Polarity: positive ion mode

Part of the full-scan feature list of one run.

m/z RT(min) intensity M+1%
149.951 5.29 7.8e0 -
576.136 5.30 9.1e0 -
522.247 5.31 4.8e1 -
757.190 5.32 4.3e1 -
156.998 5.34 6.1e0 -
186.956 5.35 3.9e1 -
145.927 5.35 1.0e1 -
639.158 5.35 9.1e0 -
154.993 5.37 1.5e1 -
130.007 5.38 1.7e1 -
185.112 5.38 7.1e0 -
520.229 5.39 2.8e1 -
112.020 5.39 2.4e1 -
100.509 5.40 1.1e1 -
112.518 5.41 5.1e0 -
171.994 5.42 1.5e1 -
521.232 5.42 1.3e1 -
169.976 5.43 1.9e1 -
241.884 5.43 1.2e1 -
303.888 5.43 8.1e0 -
149.952 5.44 9.1e0 -
208.944 5.45 7.1e0 -
111.982 5.46 2.8e1 -
114.968 5.47 1.2e1 -
158.007 5.49 2.6e1 -
112.958 5.50 1.9e1 -
175.149 5.50 1.4e1 -
159.964 5.50 1.4e1 -
126.965 5.50 7.1e0 -
140.956 5.50 5.1e0 -
154.991 5.51 1.9e1 -
130.011 5.51 1.2e1 -
771.206 5.53 3.9e1 -
142.967 5.53 7.5e0 -
515.145 5.54 4.1e1 -
199.985 5.54 5.1e0 -
772.220 5.55 2.2e1 -
285.171 5.55 1.3e1 -
129.948 5.55 7.9e0 -
110.020 5.56 2.0e1 -
169.980 5.57 2.1e1 -
835.243 5.57 1.9e1 -
130.006 5.58 1.1e1 -
111.519 5.58 5.1e0 -
112.517 5.59 5.1e0 -
110.016 5.62 1.9e1 -
156.969 5.62 1.2e1 -
102.015 5.62 1.3e1 -
159.967 5.62 1.3e1 -
208.946 5.63 7.1e0 -
143.967 5.64 1.1e1 -
719.218 5.66 4.3e1 -
114.973 5.67 1.1e1 -
158.004 5.68 3.7e1 -
802.229 5.68 3.6e1 -
303.885 5.68 8.1e0 -
131.967 5.68 7.1e0 -
200.001 5.68 6.1e0 -
171.991 5.69 1.8e1 -
137.989 5.69 5.1e0 -
567.173 5.70 2.3e1 -
102.010 5.70 1.4e1 -
102.015 5.72 1.5e1 -
141.961 5.74 4.6e1 -
139.987 5.74 1.6e1 -
111.985 5.76 3.1e1 -
139.025 5.76 7.1e0 -
154.991 5.78 2.4e1 -
112.956 5.80 1.7e1 -
156.963 5.81 1.1e1 -
117.934 5.82 9.5e0 -
111.979 5.83 1.9e1 -
258.885 5.84 1.1e1 -
130.008 5.84 1.4e1 -
154.994 5.85 1.8e1 -
159.964 5.85 1.2e1 -
158.006 5.87 2.4e1 -
208.943 5.87 9.1e0 -
102.012 5.89 1.5e1 -
241.882 5.92 1.2e1 -
121.028 5.92 1.1e1 -
1294.368 5.92 6.1e0 -
1123.191 5.93 1.3e1 -
130.013 5.94 2.2e1 -
112.959 5.94 1.9e1 -
143.962 5.94 1.2e1 -
1466.353 5.94 7.1e0 -
689.186 5.96 1.4e1 -
142.964 5.96 8.1e0 -
114.967 5.99 1.1e1 -
111.983 6.00 2.5e1 -
126.962 6.00 9.1e0 -
145.929 6.01 1.4e1 -
156.968 6.02 1.6e1 -
303.889 6.03 1.1e1 -
169.985 6.05 2.1e1 -
631.168 6.07 1.6e1 -
139.988 6.07 1.5e1 -
102.015 6.07 1.3e1 -
126.958 6.08 6.1e0 -
